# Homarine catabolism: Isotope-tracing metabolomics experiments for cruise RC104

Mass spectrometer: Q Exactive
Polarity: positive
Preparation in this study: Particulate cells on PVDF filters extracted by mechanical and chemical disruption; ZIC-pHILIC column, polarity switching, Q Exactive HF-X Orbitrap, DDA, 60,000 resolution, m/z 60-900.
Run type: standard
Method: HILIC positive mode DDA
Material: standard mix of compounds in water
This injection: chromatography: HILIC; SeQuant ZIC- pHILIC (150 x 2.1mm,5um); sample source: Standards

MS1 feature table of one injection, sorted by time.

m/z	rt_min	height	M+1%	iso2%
358.191	8.12	1.1e4	-	-
292.067	8.12	1.1e4	-	-
134.097	8.12	1.0e4	-	-
130.967	8.12	8.2e3	-	-
118.123	8.12	8.2e3	-	-
182.118	8.12	7.2e3	-	-
559.151	8.14	1.9e4	-	-
381.195	8.14	9.7e3	-	-
418.119	8.14	9.5e3	-	-
181.053	8.16	2.6e4	-	-
315.143	8.16	2.1e4	-	-
373.110	8.16	2.0e4	-	-
342.177	8.16	1.1e4	-	-
170.129	8.16	1.1e4	-	-
372.076	8.16	9.6e3	-	-
175.108	8.16	9.4e3	-	-
436.181	8.16	8.2e3	-	-
103.051	8.16	7.5e3	-	-
140.997	8.16	7.0e3	-	-
270.085	8.18	3.4e4	-	-
330.141	8.18	2.3e4	-	-
275.099	8.18	2.0e4	-	-
234.072	8.18	1.9e4	-	-
151.057	8.18	1.9e4	-	-
159.028	8.18	1.9e4	-	-
233.038	8.18	1.6e4	-	-
136.632	8.18	1.3e4	-	-
143.082	8.18	1.1e4	-	-
256.165	8.18	9.3e3	-	-
242.223	8.18	7.5e3	-	-
372.151	8.20	2.0e4	-	-
312.230	8.20	7.7e3	-	-
93.022	8.20	7.6e3	-	-
88.089	8.20	6.7e3	-	-
225.055	8.23	2.0e4	-	-
194.022	8.23	2.0e4	-	-
146.027	8.23	1.9e4	-	-
313.052	8.23	1.4e4	-	-
148.039	8.23	1.3e4	-	-
192.175	8.23	1.3e4	-	-
118.032	8.23	1.2e4	-	-
222.112	8.23	1.0e4	-	-
323.052	8.23	9.4e3	-	-
161.092	8.23	6.8e3	-	-
184.028	8.25	1.8e4	-	-
151.058	8.25	1.6e4	-	-
95.049	8.25	1.5e4	-	-
137.130	8.25	1.4e4	-	-
170.048	8.25	1.2e4	-	-
61.011	8.25	1.1e4	-	-
111.067	8.25	9.6e3	-	-
102.038	8.27	2.5e4	-	-
208.043	8.27	2.4e4	-	-
210.078	8.27	2.1e4	-	-
166.053	8.27	1.8e4	-	-
165.064	8.27	1.3e4	-	-
276.075	8.27	1.3e4	-	-
316.151	8.27	1.2e4	-	-
115.060	8.27	9.8e3	-	-
157.170	8.27	9.3e3	-	-
120.048	8.27	9.0e3	-	-
270.058	8.27	8.9e3	-	-
171.076	8.27	8.7e3	-	-
253.047	8.27	8.4e3	-	-
213.054	8.29	3.3e4	-	-
117.048	8.29	1.7e4	-	-
252.013	8.29	1.6e4	-	-
95.086	8.29	9.9e3	-	-
128.071	8.29	9.1e3	-	-
236.074	8.29	8.7e3	-	-
536.165	8.29	7.8e3	-	-
309.137	8.29	7.0e3	-	-
269.024	8.29	6.6e3	-	-
212.020	8.32	2.6e4	-	-
87.027	8.32	1.6e4	-	-
186.061	8.32	1.6e4	-	-
249.057	8.32	1.1e4	-	-
215.223	8.32	9.3e3	-	-
296.041	8.32	9.3e3	-	-
88.022	8.32	8.8e3	-	-
151.096	8.32	7.9e3	-	-
138.140	8.33	8.2e3	-	-
350.181	8.33	7.2e3	-	-
208.025	8.36	6.9e3	-	-
72.045	8.36	6.6e3	-	-
322.186	8.38	2.1e4	-	-
192.024	8.38	1.3e4	-	-
137.637	8.38	7.4e3	-	-
139.052	8.41	1.6e4	-	-
138.475	8.41	7.7e3	-	-
196.108	8.43	9.3e3	-	-
137.970	8.46	1.6e4	-	-
112.062	8.46	1.4e4	-	-
215.089	8.46	1.3e4	-	-
264.018	8.46	1.2e4	-	-
324.202	8.46	1.0e4	-	-
244.263	8.46	8.4e3	-	-
171.959	8.46	7.6e3	-	-
201.039	8.46	7.1e3	-	-
95.049	8.48	1.3e4	-	-
